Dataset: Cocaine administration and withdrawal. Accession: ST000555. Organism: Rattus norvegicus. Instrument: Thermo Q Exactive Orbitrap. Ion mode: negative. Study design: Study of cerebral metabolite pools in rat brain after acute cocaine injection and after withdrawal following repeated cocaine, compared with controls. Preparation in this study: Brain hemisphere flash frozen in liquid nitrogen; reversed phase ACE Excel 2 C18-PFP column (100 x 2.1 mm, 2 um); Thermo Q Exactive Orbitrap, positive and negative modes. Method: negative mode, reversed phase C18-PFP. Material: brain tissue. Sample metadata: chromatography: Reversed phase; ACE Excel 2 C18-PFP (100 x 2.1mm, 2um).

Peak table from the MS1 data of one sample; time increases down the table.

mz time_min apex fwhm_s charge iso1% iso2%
886.6 5.55 4.0e4 2 - - -
921.5 5.55 3.0e4 2 1 56 -
566.1 5.55 2.7e4 3 - - -
761.7 5.55 2.3e4 3 - - -
460.4 5.55 1.9e4 3 - - -
101.0 5.55 1.8e4 2 - - -
920.8 5.55 1.8e4 2 - - -
692.4 5.55 1.6e4 3 - - -
818.8 5.55 1.2e4 2 - - -
854.6 5.55 1.2e4 3 - - -
870.3 5.55 1.2e4 2 - - -
544.3 5.55 1.1e4 5 - - -
399.5 5.55 1.1e4 4 - - -
837.3 5.55 9.5e3 2 - - -
936.2 5.55 8.5e3 2 - - -
239.2 5.55 5.8e3 3 - - -
398.2 5.55 5.7e3 3 - - -
999.3 5.56 4.5e4 2 - - -
673.7 5.56 4.0e4 3 - - -
834.6 5.56 3.8e4 7 - - -
583.4 5.56 3.6e4 2 - - -
433.3 5.56 2.7e4 3 - - -
558.2 5.56 2.1e4 2 - - -
943.3 5.56 1.7e4 3 - - -
598.2 5.56 1.5e4 3 - - -
771.8 5.56 1.5e4 4 - - -
440.3 5.56 1.2e4 2 - - -
865.1 5.56 8.4e3 4 - - -
667.0 5.56 7.6e3 4 - - -
656.4 5.56 5.6e3 3 - - -
809.6 5.56 1.2e4 3 - - -
909.7 5.56 1.0e4 3 - - -
649.7 5.57 4.6e4 4 - - -
955.6 5.57 4.1e4 3 - - -
642.4 5.57 3.8e4 3 - - -
862.1 5.57 3.6e4 7 - - -
722.3 5.57 3.5e4 2 1 45 -
664.5 5.57 3.4e4 2 1 44 -
437.5 5.57 3.3e4 3 - - -
763.4 5.57 2.9e4 3 - - -
764.4 5.57 2.9e4 2 - - -
410.5 5.57 2.7e4 3 - - -
992.9 5.57 2.5e4 2 - - -
859.9 5.57 2.3e4 2 - - -
397.4 5.57 1.8e4 2 - - -
185.1 5.57 1.6e4 2 - - -
597.3 5.57 1.6e4 3 - - -
350.3 5.57 1.3e4 5 - - -
183.1 5.57 1.2e4 4 - - -
794.3 5.57 1.2e4 5 - - -
574.4 5.58 4.8e4 2 - - -
651.6 5.58 4.7e4 2 1 53 -
612.6 5.58 4.2e4 3 - - -
403.4 5.58 3.7e4 2 - - -
965.2 5.58 3.0e4 2 - - -
997.2 5.58 2.6e4 3 - - -
550.4 5.58 2.3e4 3 - - -
373.3 5.58 2.2e4 3 - - -
184.1 5.58 2.1e4 2 - - -
730.5 5.58 1.4e4 5 - - -
535.5 5.58 1.2e4 4 - - -
521.4 5.58 1.0e4 5 - - -
315.1 5.58 9.8e3 6 - - -
402.4 5.58 4.7e4 2 - - -
675.0 5.58 4.3e4 4 1 49 -
351.3 5.58 3.7e4 3 - - -
581.6 5.58 3.2e4 2 - - -
690.8 5.58 2.4e4 6 - - -
304.3 5.58 2.1e4 4 - - -
641.4 5.58 2.1e4 6 - - -
490.4 5.58 2.0e4 5 - - -
701.5 5.58 2.0e4 10 - - -
429.2 5.58 1.8e4 4 - - -
611.6 5.58 1.5e4 4 - - -
361.3 5.58 1.4e4 4 - - -
251.1 5.58 1.3e4 2 - - -
225.3 5.59 4.9e4 4 - - -
586.3 5.59 4.4e4 2 - - -
891.3 5.59 4.0e4 7 - - -
571.3 5.59 3.4e4 3 - - -
383.4 5.59 2.9e4 2 - - -
994.0 5.59 2.9e4 3 - - -
299.2 5.59 2.9e4 4 - - -
631.7 5.59 2.2e4 4 - - -
709.5 5.59 2.2e4 4 - - -
545.4 5.59 2.0e4 4 - - -
744.5 5.59 9.3e3 6 - - -
842.3 5.59 7.7e3 2 - - -
481.4 5.60 4.4e4 2 - - -
810.6 5.60 4.2e4 2 1 51 -
353.5 5.60 4.1e4 3 - - -
508.9 5.60 4.0e4 3 - - -
143.1 5.60 3.7e4 2 - - -
698.8 5.60 3.6e4 5 - - -
899.9 5.60 3.3e4 2 - - -
708.2 5.60 2.5e4 3 - - -
657.4 5.60 2.3e4 4 - - -
784.7 5.60 2.3e4 2 - - -
676.8 5.60 2.1e4 4 - - -
89.1 5.60 2.1e4 2 - - -
906.3 5.60 2.0e4 4 - - -
121.0 5.60 2.0e4 8 - - -
493.6 5.60 1.2e4 3 - - -
730.0 5.60 3.7e4 4 - - -
596.5 5.60 3.3e4 4 - - -
587.4 5.60 3.2e4 2 - - -
732.6 5.60 3.1e4 2 - - -
475.4 5.60 3.0e4 2 - - -
576.3 5.60 2.5e4 4 - - -
933.1 5.60 2.2e4 4 1 93 -
580.2 5.60 2.1e4 5 - - -
343.0 5.60 2.0e4 8 - - -
187.2 5.60 2.0e4 6 - - -
973.7 5.60 2.0e4 2 - - -
226.2 5.60 1.7e4 4 - - -
681.6 5.60 1.5e4 4 - - -
462.4 5.60 1.3e4 3 - - -
643.2 5.60 1.1e4 5 - - -
145.2 5.60 9.9e3 3 - - -
632.8 5.61 4.8e4 3 1 47 -
213.3 5.61 4.7e4 3 - - -
630.9 5.61 4.3e4 5 - - -
538.6 5.61 3.0e4 2 - - -
662.7 5.61 2.3e4 5 - - -
548.5 5.61 2.3e4 4 - - -
912.4 5.61 2.2e4 9 1 86 -
675.7 5.61 2.1e4 4 - - -
95.1 5.61 2.1e4 2 - - -
884.7 5.61 1.9e4 2 - - -
263.3 5.61 1.9e4 2 - - -
434.3 5.61 1.2e4 3 - - -
655.0 5.61 1.1e4 2 - - -
322.8 5.61 3.9e4 3 - - -
347.4 5.61 3.6e4 8 - - -
254.4 5.61 3.5e4 2 - - -
861.3 5.61 3.2e4 4 - - -
883.8 5.61 2.1e4 3 - - -
458.4 5.61 2.0e4 3 - - -
942.1 5.61 1.9e4 2 - - -
537.6 5.61 1.9e4 2 - - -
773.6 5.61 1.8e4 6 - - -
113.0 5.61 1.4e4 2 - - -
101.0 5.61 1.4e4 5 - - -
682.9 5.61 1.4e4 2 - - -
736.4 5.62 3.8e4 7 1 45 -
944.4 5.62 1.9e4 2 - - -
689.6 5.62 1.7e4 6 - - -
422.4 5.62 9.8e3 4 - - -
999.5 5.62 8.9e3 3 - - -
167.1 5.62 8.3e3 3 - - -
806.3 5.62 7.6e3 3 - - -
457.5 5.62 6.1e3 5 - - -
684.0 5.63 1.7e4 2 - - -
551.7 5.63 1.4e4 3 - - -
728.7 5.63 1.3e4 5 - - -
339.3 5.63 1.3e4 2 - - -
741.7 5.63 1.1e4 2 - - -
431.3 5.63 1.0e4 1 - - -
556.4 5.63 9.7e3 3 - - -
732.9 5.63 8.2e3 4 - - -
946.8 5.63 7.7e3 2 - - -
763.7 5.63 6.1e3 2 - - -
860.5 5.63 3.5e4 2 - - -
836.6 5.63 2.6e4 2 1 73 -
797.1 5.63 2.0e4 3 - - -
939.5 5.63 1.9e4 2 - - -
905.2 5.63 1.9e4 4 - - -
863.3 5.63 1.8e4 7 - - -
995.2 5.63 1.6e4 5 - - -
852.7 5.63 1.5e4 3 - - -
936.3 5.63 1.5e4 2 - - -
850.6 5.63 1.4e4 5 - - -
825.5 5.63 1.3e4 4 - - -
992.1 5.63 1.3e4 2 - - -
919.1 5.63 1.1e4 6 - - -
819.2 5.63 1.1e4 6 - - -
386.0 5.63 8.8e3 2 - - -
855.0 5.63 8.5e3 4 - - -
703.5 5.63 8.5e3 4 - - -
644.6 5.63 7.8e3 4 - - -
502.4 5.64 4.2e4 2 1 51 -
584.0 5.64 3.5e4 3 1 33 -
348.6 5.64 3.0e4 2 - - -
620.0 5.64 2.9e4 2 - - -
915.1 5.64 2.8e4 7 1 64 -
878.4 5.64 1.7e4 1 - - -
978.2 5.64 1.5e4 3 - - -
883.4 5.64 1.3e4 4 - - -
666.6 5.64 1.3e4 3 - - -
668.3 5.64 1.2e4 2 - - -
543.1 5.64 1.2e4 4 - - -
982.0 5.64 8.9e3 4 - - -
145.0 5.64 8.0e3 3 - - -
123.0 5.64 6.7e3 2 - - -
443.4 5.64 5.7e3 6 - - -
349.1 5.65 5.1e4 2 - - -
658.8 5.65 4.1e4 3 - - -
980.5 5.65 3.9e4 2 - - -
355.2 5.65 3.6e4 3 - - -
271.2 5.65 3.5e4 2 1 14 -
